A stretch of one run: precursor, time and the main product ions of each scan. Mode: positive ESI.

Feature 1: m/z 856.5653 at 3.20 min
vs (>50%):
856.562
s (20-50%):
838.546
m (5-20%):
184.072 820.548
w (<5%):
660.415 738.465 802.526 812.571

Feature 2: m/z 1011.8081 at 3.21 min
vs (>50%):
667.516 1011.806
m (5-20%):
727.536
w (<5%):
309.209 383.246 635.489 653.499 685.524 951.787

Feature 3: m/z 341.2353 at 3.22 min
vs (>50%):
323.225
s (20-50%):
341.235
m (5-20%):
247.050
w (<5%):
152.064 228.093

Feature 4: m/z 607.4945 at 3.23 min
vs (>50%):
323.225 607.488
s (20-50%):
341.235
m (5-20%):
219.176 435.251 478.319 479.321
w (<5%):
359.245 373.170 434.736 435.754 464.765 478.334 479.341

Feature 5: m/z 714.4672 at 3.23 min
vs (>50%):
714.462
m (5-20%):
184.072 368.284 369.283 427.319 655.310 679.567 697.361
w (<5%):
367.282 370.294 543.183 579.533 599.250 654.561

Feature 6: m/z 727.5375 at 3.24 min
vs (>50%):
667.514
s (20-50%):
443.265
m (5-20%):
309.208 323.225 327.220 383.251 607.493 727.533
w (<5%):
341.234 685.530

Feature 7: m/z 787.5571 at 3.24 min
vs (>50%):
443.265
s (20-50%):
667.513 727.536
m (5-20%):
309.209 327.221 383.244 401.255 461.275 635.486 653.495
w (<5%):
184.073 607.492 685.516 769.517

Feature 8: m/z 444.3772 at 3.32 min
vs (>50%):
444.374
s (20-50%):
59.063 324.228
m (5-20%):
309.212 310.214 323.226 342.243
w (<5%):
100.112 184.076 327.224 384.244 384.275 409.344 427.311

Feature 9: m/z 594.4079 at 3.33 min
vs (>50%):
594.411
s (20-50%):
184.071
m (5-20%):
559.390
w (<5%):
69.076 283.284 452.281 534.298 577.387

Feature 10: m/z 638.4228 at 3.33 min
vs (>50%):
638.426
m (5-20%):
59.062 184.070 582.250 621.306
w (<5%):
165.025 283.173 293.205 578.301 580.421 582.228 582.288 603.473 621.390

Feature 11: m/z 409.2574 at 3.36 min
vs (>50%):
149.024 392.286
s (20-50%):
150.025 349.242 409.252
m (5-20%):
167.036 168.035 221.174 222.180 251.175 280.164 349.270 367.252 391.330

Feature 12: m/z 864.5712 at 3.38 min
vs (>50%):
864.568
s (20-50%):
828.546 846.559
m (5-20%):
184.073
w (<5%):
681.538 736.488 738.466 778.537 796.538 805.487 805.520 819.530 828.592 861.784

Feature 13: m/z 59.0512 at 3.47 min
vs (>50%):
59.064
m (5-20%):
59.087

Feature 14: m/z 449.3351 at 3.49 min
vs (>50%):
59.064 449.338
w (<5%):
184.073 391.179 392.188

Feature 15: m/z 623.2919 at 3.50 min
vs (>50%):
623.295
m (5-20%):
59.063 340.317
w (<5%):
184.073 367.346 415.014 456.752 592.376

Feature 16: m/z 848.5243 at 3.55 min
vs (>50%):
790.557 830.546
s (20-50%):
184.073
m (5-20%):
772.545 812.553
w (<5%):
185.075 665.526 789.422 789.457 789.495 813.549

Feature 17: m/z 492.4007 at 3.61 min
vs (>50%):
102.128 363.172 475.297
s (20-50%):
419.232 492.400
m (5-20%):
100.116 251.047 307.099 307.115 475.358
w (<5%):
60.083 474.392

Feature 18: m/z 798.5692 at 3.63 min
vs (>50%):
391.283 780.547
m (5-20%):
149.023 184.073 279.158
w (<5%):
167.035 261.148 408.307 762.540

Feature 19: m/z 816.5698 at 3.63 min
vs (>50%):
816.568
s (20-50%):
798.556
m (5-20%):
184.073
w (<5%):
185.073 648.412 716.472 780.525 780.556

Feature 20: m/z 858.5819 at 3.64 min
vs (>50%):
858.581
s (20-50%):
840.569
m (5-20%):
184.073 822.559
w (<5%):
524.366 662.432 674.434 740.480 804.559 855.792

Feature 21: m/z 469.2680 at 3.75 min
vs (>50%):
469.268
m (5-20%):
349.205
w (<5%):
133.088 136.118 283.183 284.175 409.350 423.234 439.260 452.305 452.356 452.368

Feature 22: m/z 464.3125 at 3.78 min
vs (>50%):
423.319 447.284
s (20-50%):
441.330 464.312
m (5-20%):
181.023 181.046 447.127 447.336 447.384
w (<5%):
74.098 139.041 149.020 434.248 447.099

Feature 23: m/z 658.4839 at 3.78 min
vs (>50%):
658.486
s (20-50%):
177.089
m (5-20%):
369.352 459.262
w (<5%):
133.063 259.241 275.194 383.328 437.336 457.785 459.238 467.370 641.403 656.337

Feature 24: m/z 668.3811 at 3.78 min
vs (>50%):
651.354
m (5-20%):
353.184 595.289 668.375
w (<5%):
539.233 615.476

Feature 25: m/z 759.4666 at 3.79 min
vs (>50%):
759.463
s (20-50%):
219.173 524.274
m (5-20%):
217.159 468.213 630.318 686.371 742.438 742.464
w (<5%):
184.075 220.093 306.107 359.308 741.491

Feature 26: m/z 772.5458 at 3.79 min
vs (>50%):
754.534 772.542
s (20-50%):
184.072

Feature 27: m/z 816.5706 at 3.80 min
vs (>50%):
816.568
s (20-50%):
798.552
m (5-20%):
184.073
w (<5%):
185.078 645.427 646.428 676.462 716.481 780.539 813.943

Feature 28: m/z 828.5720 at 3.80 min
vs (>50%):
792.551 810.556
s (20-50%):
184.073
m (5-20%):
660.421 796.531
w (<5%):
423.329 752.525 769.486 775.555 778.530 792.484 796.562 811.507 825.869

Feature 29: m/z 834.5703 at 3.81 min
vs (>50%):
817.544 834.573
m (5-20%):
576.268 632.330 660.400 688.391 761.478
w (<5%):
219.174 336.190 498.293 526.289 705.422 716.464 772.525

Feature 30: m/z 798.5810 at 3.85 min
vs (>50%):
391.283 780.548
s (20-50%):
184.073
m (5-20%):
149.023 167.033 279.158
w (<5%):
113.132 261.147 408.309

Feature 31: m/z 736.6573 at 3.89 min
vs (>50%):
401.339
m (5-20%):
369.349 391.283 401.193 719.462 736.656
w (<5%):
149.023 184.073 336.325 383.326 400.356

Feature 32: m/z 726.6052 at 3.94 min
vs (>50%):
391.284
s (20-50%):
149.022
m (5-20%):
167.032 279.156 369.350
w (<5%):
113.134 184.076 261.152 335.128 335.216 336.282 383.337 667.388 708.388

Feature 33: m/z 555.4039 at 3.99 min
vs (>50%):
383.330 555.406
m (5-20%):
88.112 282.061 356.072 372.100 404.304 413.261 538.374 538.397
w (<5%):
147.059 356.091 384.331 385.291

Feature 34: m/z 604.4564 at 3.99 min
vs (>50%):
369.349
s (20-50%):
604.448
m (5-20%):
587.427
w (<5%):
243.214 285.265 368.341 383.329 587.404

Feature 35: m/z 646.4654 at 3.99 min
vs (>50%):
369.347 646.461
m (5-20%):
370.353 383.332 611.449 629.451
w (<5%):
149.131 161.134 229.189 239.128 243.082 391.274 629.410 629.500

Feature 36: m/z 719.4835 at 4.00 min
vs (>50%):
369.350 719.477
m (5-20%):
149.025 184.071 334.118 370.348 391.286 659.419 684.399
w (<5%):
135.118 167.035 334.091 391.299 702.425

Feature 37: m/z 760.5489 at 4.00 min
vs (>50%):
742.534 760.543
s (20-50%):
184.073

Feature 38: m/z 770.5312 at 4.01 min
vs (>50%):
770.525
s (20-50%):
752.516
m (5-20%):
184.072
w (<5%):
369.344 380.338 383.331 479.302 507.319 710.396 711.422 717.573 735.494 735.557 752.576

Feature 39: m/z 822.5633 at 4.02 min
vs (>50%):
804.546 822.555
s (20-50%):
184.073

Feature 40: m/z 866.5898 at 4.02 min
vs (>50%):
830.560 848.572 866.581
m (5-20%):
184.072
w (<5%):
700.445 738.500 740.479

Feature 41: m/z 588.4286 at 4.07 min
vs (>50%):
369.350
s (20-50%):
588.431
m (5-20%):
383.331 493.380
w (<5%):
135.115 147.116 243.210 257.230 571.387

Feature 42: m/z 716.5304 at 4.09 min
vs (>50%):
716.525
s (20-50%):
326.341 391.283
m (5-20%):
149.022 167.032 177.091 279.158 369.350 383.330
w (<5%):
184.070 367.331 565.300 699.401 699.512

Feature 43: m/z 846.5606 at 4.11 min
vs (>50%):
828.546 846.559
m (5-20%):
184.073
w (<5%):
663.495 787.490 810.591

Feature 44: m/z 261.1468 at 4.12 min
vs (>50%):
98.976 158.997
s (20-50%):
99.979 141.004 159.032 201.065
m (5-20%):
97.100 98.990 117.990 140.006 141.044 160.005 178.020 201.033

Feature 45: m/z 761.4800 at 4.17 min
vs (>50%):
219.174 761.484
m (5-20%):
744.452
w (<5%):
179.105 203.142 688.395 743.535

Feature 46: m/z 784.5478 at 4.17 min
vs (>50%):
766.531 784.553
s (20-50%):
184.073
w (<5%):
367.338 383.337 393.299 394.293 413.265 749.528 767.429 767.551 782.046

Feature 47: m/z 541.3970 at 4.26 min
vs (>50%):
383.329
m (5-20%):
541.393
w (<5%):
275.048 384.340 524.442

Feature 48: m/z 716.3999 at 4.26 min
vs (>50%):
699.368 716.397
s (20-50%):
119.085 369.354 370.352 563.280 565.306 656.393 663.496
m (5-20%):
565.280 674.406 681.463 699.331 699.450

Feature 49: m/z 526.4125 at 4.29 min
vs (>50%):
177.090 526.411
m (5-20%):
133.065 327.183 327.202
w (<5%):
89.064 102.128 133.089 184.074 491.375 491.425 509.411

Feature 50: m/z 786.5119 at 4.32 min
vs (>50%):
768.549
s (20-50%):
184.072
m (5-20%):
367.332 369.351 379.213 383.328 396.237 733.510
w (<5%):
59.063 614.481 726.394 733.559 751.553 769.552

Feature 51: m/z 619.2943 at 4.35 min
vs (>50%):
619.291
m (5-20%):
370.352 563.226 589.268
w (<5%):
117.008 251.109 361.157 369.349 369.365 383.325 392.290 533.220 589.290 602.442

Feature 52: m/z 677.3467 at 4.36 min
vs (>50%):
677.347
m (5-20%):
59.063 660.439
w (<5%):
100.112 184.073 309.090 369.354 467.382 478.359 481.220 617.153 617.183 617.210 642.456

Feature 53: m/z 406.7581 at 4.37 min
vs (>50%):
317.179
s (20-50%):
335.186 406.754
m (5-20%):
295.192 397.751
w (<5%):
86.098 124.998 163.013 313.210 315.164 353.190

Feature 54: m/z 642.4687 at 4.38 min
vs (>50%):
369.350 642.469
m (5-20%):
243.210 257.102 357.264 367.339 383.322 385.345 589.487 607.500 625.430
w (<5%):
161.125 491.332 625.470

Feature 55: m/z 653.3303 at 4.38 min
vs (>50%):
653.339
m (5-20%):
353.184 383.332 447.158 447.174
w (<5%):
59.063 268.115 335.048 369.347 599.493

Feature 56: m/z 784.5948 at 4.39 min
vs (>50%):
766.533
s (20-50%):
184.073
m (5-20%):
367.335 369.349 383.329 749.555 756.554 767.541
w (<5%):
185.075 384.340 385.345 649.470 749.506 756.579

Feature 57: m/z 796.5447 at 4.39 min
vs (>50%):
796.541
s (20-50%):
737.469
m (5-20%):
613.475 778.533
w (<5%):
184.072 793.991

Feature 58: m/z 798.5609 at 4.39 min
vs (>50%):
780.549 798.556
s (20-50%):
184.073 391.282
m (5-20%):
739.474
w (<5%):
149.023 615.484

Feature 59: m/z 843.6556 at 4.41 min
vs (>50%):
825.578
s (20-50%):
184.073 807.569
m (5-20%):
675.443
w (<5%):
185.075 674.434 784.504

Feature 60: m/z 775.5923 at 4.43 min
vs (>50%):
757.552
s (20-50%):
184.073
w (<5%):
185.076

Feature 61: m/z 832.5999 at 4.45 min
vs (>50%):
756.549 774.556
s (20-50%):
184.073
m (5-20%):
782.566 800.573 814.539 814.577

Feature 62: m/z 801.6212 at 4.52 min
vs (>50%):
783.568
m (5-20%):
184.073
w (<5%):
185.075

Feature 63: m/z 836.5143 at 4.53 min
vs (>50%):
836.524
s (20-50%):
383.328
m (5-20%):
777.453 818.563
w (<5%):
184.072 219.174 369.346 499.375 653.469 707.381 763.441 801.585 819.503 819.544

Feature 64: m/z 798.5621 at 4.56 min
vs (>50%):
780.546 798.556
s (20-50%):
184.073

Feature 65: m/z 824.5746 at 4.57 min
vs (>50%):
806.561 824.571
s (20-50%):
184.073

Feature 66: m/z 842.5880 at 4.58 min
vs (>50%):
824.574 842.585
m (5-20%):
184.073 672.455 806.562

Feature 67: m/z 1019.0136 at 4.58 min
vs (>50%):
344.349 681.679
s (20-50%):
1019.012
w (<5%):
343.347

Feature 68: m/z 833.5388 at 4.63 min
vs (>50%):
833.539
m (5-20%):
219.174 524.273 592.262 648.325 704.387 798.499
w (<5%):
163.111 217.158 468.212 486.222 498.221 562.325 742.438

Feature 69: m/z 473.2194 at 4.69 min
vs (>50%):
417.158
s (20-50%):
473.220
m (5-20%):
147.021 165.032 305.131 361.099 361.193 417.252
w (<5%):
117.011 147.118 210.992 229.001 249.067 305.031

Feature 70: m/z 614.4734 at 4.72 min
vs (>50%):
369.351 614.468
m (5-20%):
579.444
w (<5%):
147.118 149.132 193.086 203.186 211.092 215.186 246.138 367.339 383.374 399.318 415.277

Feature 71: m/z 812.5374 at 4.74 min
vs (>50%):
812.545
s (20-50%):
794.566
m (5-20%):
184.072
w (<5%):
621.302 780.543 809.956

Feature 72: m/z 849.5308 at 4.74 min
vs (>50%):
831.568
m (5-20%):
184.073 219.173 534.184
w (<5%):
185.077 410.169 466.233 590.246 646.307 814.501

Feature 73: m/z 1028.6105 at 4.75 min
vs (>50%):
621.308
s (20-50%):
638.334
m (5-20%):
565.246 1028.608
w (<5%):
509.184

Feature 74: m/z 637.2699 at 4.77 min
vs (>50%):
621.307
s (20-50%):
509.184 565.245
m (5-20%):
279.111 453.123 581.248
w (<5%):
271.203 335.177 433.140 620.300 622.299

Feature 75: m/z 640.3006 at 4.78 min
vs (>50%):
623.311
s (20-50%):
510.186 511.188 567.250
m (5-20%):
336.179 454.123 455.126 566.248 622.310
w (<5%):
223.051 279.114 280.117 337.182 509.182

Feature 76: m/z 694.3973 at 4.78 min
vs (>50%):
694.392
m (5-20%):
74.097 579.531 621.304
w (<5%):
184.075 279.110 369.349 455.124 509.191 510.185 511.168 511.191 622.327 623.313

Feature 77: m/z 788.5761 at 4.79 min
vs (>50%):
770.564 788.572
s (20-50%):
184.073

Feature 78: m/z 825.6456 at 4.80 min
vs (>50%):
807.567
s (20-50%):
184.073
w (<5%):
185.075

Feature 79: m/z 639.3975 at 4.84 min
vs (>50%):
622.309
s (20-50%):
510.186 566.248
m (5-20%):
223.052 272.209 279.114 280.117 335.177 336.180 453.121 454.125 509.183 565.245 621.308

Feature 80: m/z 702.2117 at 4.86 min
vs (>50%):
355.070 371.101 702.209
s (20-50%):
341.015 429.086 445.121 509.185 644.291
m (5-20%):
223.062 281.048 453.124 621.307 643.289 667.175

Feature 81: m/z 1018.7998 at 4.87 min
vs (>50%):
369.350
m (5-20%):
501.390 518.418 1018.799
w (<5%):
621.306

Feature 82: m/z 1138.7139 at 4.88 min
vs (>50%):
621.307 638.333
s (20-50%):
1138.713
m (5-20%):
565.243
w (<5%):
509.180

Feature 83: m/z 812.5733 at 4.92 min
vs (>50%):
794.565 812.571
s (20-50%):
184.073

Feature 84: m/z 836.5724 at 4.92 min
vs (>50%):
818.564 836.568
m (5-20%):
184.072 777.443
w (<5%):
653.453 801.578

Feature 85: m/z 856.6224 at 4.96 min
vs (>50%):
780.549 798.561 824.575
s (20-50%):
184.073 806.567 838.585
w (<5%):
369.350 686.467 797.506 820.554 820.581 839.569

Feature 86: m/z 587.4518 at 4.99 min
vs (>50%):
369.349 587.452
s (20-50%):
527.416
m (5-20%):
135.118 159.075 250.173 370.354
w (<5%):
147.119 201.162 233.227 257.229 273.259 368.344 383.332

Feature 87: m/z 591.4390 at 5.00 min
vs (>50%):
368.342 369.348 370.356
s (20-50%):
200.239 383.329 385.346 386.353 574.449
m (5-20%):
145.095 367.335 485.368 556.429 556.457 574.471

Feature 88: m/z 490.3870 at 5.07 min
vs (>50%):
100.113
s (20-50%):
473.290
m (5-20%):
83.089 149.023 191.099 371.225 371.245 371.266 391.283 410.358 455.340

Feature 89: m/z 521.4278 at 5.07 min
vs (>50%):
521.426
s (20-50%):
59.063
m (5-20%):
372.359 461.375 503.430
w (<5%):
115.040 133.053 317.175 367.373 461.356 503.464 504.347 504.391 504.413

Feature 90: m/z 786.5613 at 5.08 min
vs (>50%):
768.569
s (20-50%):
184.073 367.334 369.350
m (5-20%):
185.078 365.195 383.206 383.330 733.535 751.543 769.545
w (<5%):
347.186 371.361 715.527

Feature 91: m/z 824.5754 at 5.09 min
vs (>50%):
806.563 824.572
m (5-20%):
184.073 641.507 765.499

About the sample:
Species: Rattus norvegicus
Treatment: ad libitum feeding
Feeding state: Fed
Genotype: low capacity runner
Material: plasma
Method: reversed phase LC-QTOF
Time: 52 weeks of diet
Data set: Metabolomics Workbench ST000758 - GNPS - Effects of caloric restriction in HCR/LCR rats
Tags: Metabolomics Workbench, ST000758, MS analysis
